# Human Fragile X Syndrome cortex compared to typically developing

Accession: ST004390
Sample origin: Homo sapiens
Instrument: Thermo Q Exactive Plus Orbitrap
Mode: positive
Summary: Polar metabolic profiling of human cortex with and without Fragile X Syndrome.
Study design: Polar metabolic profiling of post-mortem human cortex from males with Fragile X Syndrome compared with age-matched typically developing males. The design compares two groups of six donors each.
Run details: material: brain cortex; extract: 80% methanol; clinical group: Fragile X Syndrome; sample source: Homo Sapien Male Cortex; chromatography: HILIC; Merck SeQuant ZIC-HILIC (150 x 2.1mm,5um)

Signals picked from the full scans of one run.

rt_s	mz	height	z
861	81.070	4.6e4	-
861	383.217	4.0e4	-
861	181.031	3.5e4	-
861	98.060	3.3e4	-
862	272.185	3.8e4	-
864	988.583	8.7e4	-
864	325.143	3.9e4	-
865	988.642	7.4e4	-
866	183.102	3.7e4	-
868	933.607	6.5e4	-
868	172.146	4.2e4	-
869	127.123	7.3e4	-
869	99.092	6.4e4	-
869	121.966	6.3e4	-
869	216.158	5.6e4	-
869	186.114	5.4e4	-
869	243.185	4.7e4	-
869	109.076	4.3e4	-
869	154.086	4.0e4	-
872	150.058	5.2e4	-
872	118.091	4.8e4	-
872	105.074	4.7e4	-
874	933.997	7.5e4	-
874	73.077	3.6e4	-
874	139.075	3.4e4	-
875	169.086	3.4e4	-
877	180.138	4.0e4	-
878	126.092	4.3e4	-
878	180.067	3.8e4	-
880	933.829	8.8e4	-
880	933.773	8.6e4	-
880	212.105	4.1e4	-
880	140.107	3.2e4	-
881	255.232	4.1e4	-
881	198.185	3.2e4	-
883	172.097	4.4e4	-
883	389.345	4.1e4	-
883	153.091	3.8e4	-
884	173.081	4.0e4	-
884	120.024	3.8e4	-
884	154.086	3.5e4	-
885	988.526	8.2e4	-
885	374.903	5.3e4	-
887	243.186	3.5e4	-
887	157.097	3.0e4	-
888	722.476	8.3e4	-
888	222.112	4.0e4	-
890	181.031	4.1e4	-
890	137.025	3.3e4	-
891	79.022	5.0e4	-
891	313.176	4.0e4	-
891	139.087	3.4e4	-
893	125.020	3.6e4	-
893	114.956	3.4e4	-
893	171.157	3.2e4	-
894	92.058	3.8e4	-
894	169.086	3.7e4	-
896	140.004	3.4e4	-
899	275.208	1.0e5	-
899	238.167	3.7e4	-
900	712.699	4.4e4	-
900	182.009	3.2e4	-
902	271.227	4.4e4	-
902	136.112	3.7e4	-
902	325.143	3.4e4	-
903	536.165	3.8e4	-
903	186.185	3.6e4	-
904	166.123	3.9e4	-
904	136.076	3.0e4	-
906	351.937	3.9e4	-
906	177.958	3.2e4	-
909	223.096	4.0e4	-
912	172.146	4.0e4	-
912	183.102	3.4e4	-
912	171.157	3.1e4	-
913	158.083	7.8e4	-
913	243.185	6.1e4	-
913	118.090	5.4e4	-
913	101.108	5.0e4	-
913	121.966	4.9e4	-
913	212.105	4.4e4	-
913	308.091	3.7e4	-
913	160.170	3.5e4	-
915	167.154	4.0e4	-
915	133.086	3.9e4	-
916	253.216	4.4e4	-
916	215.094	3.4e4	-
918	168.138	3.5e4	-
919	222.112	5.2e4	-
919	186.114	4.8e4	-
919	166.123	3.8e4	-
921	226.180	7.0e4	-
921	106.087	5.2e4	-
921	419.315	5.0e4	-
921	220.133	4.5e4	-
921	198.185	3.9e4	-
921	107.086	3.9e4	-
921	203.052	3.7e4	-
921	154.086	3.6e4	-
922	158.083	8.4e4	-
922	169.097	4.7e4	-
922	99.092	4.3e4	-
922	365.207	4.0e4	-
922	152.107	3.9e4	-
922	137.025	3.6e4	-
922	185.082	3.5e4	-
922	98.072	3.5e4	-
922	136.112	3.3e4	-
922	202.107	3.2e4	-
923	536.165	3.8e4	-
925	212.212	3.2e4	-
925	88.113	3.1e4	-
928	325.143	3.8e4	-
929	180.067	3.3e4	-
931	933.938	4.6e4	-
932	212.105	4.6e4	-
934	933.664	9.7e4	-
934	293.934	3.4e4	-
935	118.083	4.3e4	-
935	311.945	3.8e4	-
935	186.185	3.7e4	-
935	257.967	3.6e4	-
935	137.107	3.4e4	-
938	933.886	7.9e4	-
938	202.217	4.4e4	-
938	92.058	3.7e4	-
940	183.101	4.8e4	-
940	149.096	3.8e4	-
940	150.058	3.5e4	-
940	160.170	3.0e4	-
941	98.060	4.8e4	-
941	452.880	3.9e4	-
942	105.074	3.4e4	-
944	169.086	3.5e4	-
945	988.700	7.4e4	-
945	933.551	5.2e4	-
945	420.332	3.8e4	-
945	125.020	3.4e4	-
948	166.046	3.7e4	-
948	126.055	3.5e4	-
948	137.025	3.3e4	-
950	158.083	9.4e4	-
950	216.158	6.0e4	-
950	141.102	3.5e4	-
950	168.138	3.1e4	-
951	203.053	4.7e4	-
951	138.091	3.2e4	-
953	168.069	3.9e4	-
954	174.149	4.0e4	-
954	249.185	3.8e4	-
956	186.185	4.4e4	-
956	183.070	3.2e4	-
957	933.608	7.4e4	-
957	226.180	3.6e4	-
959	97.065	4.5e4	-
959	164.115	2.9e4	-
960	452.881	5.0e4	-
960	158.118	3.8e4	-
961	101.071	3.0e4	-
963	215.223	3.1e4	-
964	988.585	4.7e4	-
964	155.107	4.1e4	-
964	308.091	3.3e4	-
966	212.087	5.5e4	-
966	257.967	3.4e4	-
967	288.955	4.0e4	-
969	101.108	3.9e4	-
970	259.950	2.9e4	-
972	99.092	3.9e4	-
972	136.950	3.5e4	-
973	89.108	4.5e4	-
975	129.048	4.2e4	-
975	155.118	3.7e4	-
976	142.159	3.0e4	-
976	116.053	2.9e4	-
980	101.071	3.2e4	-
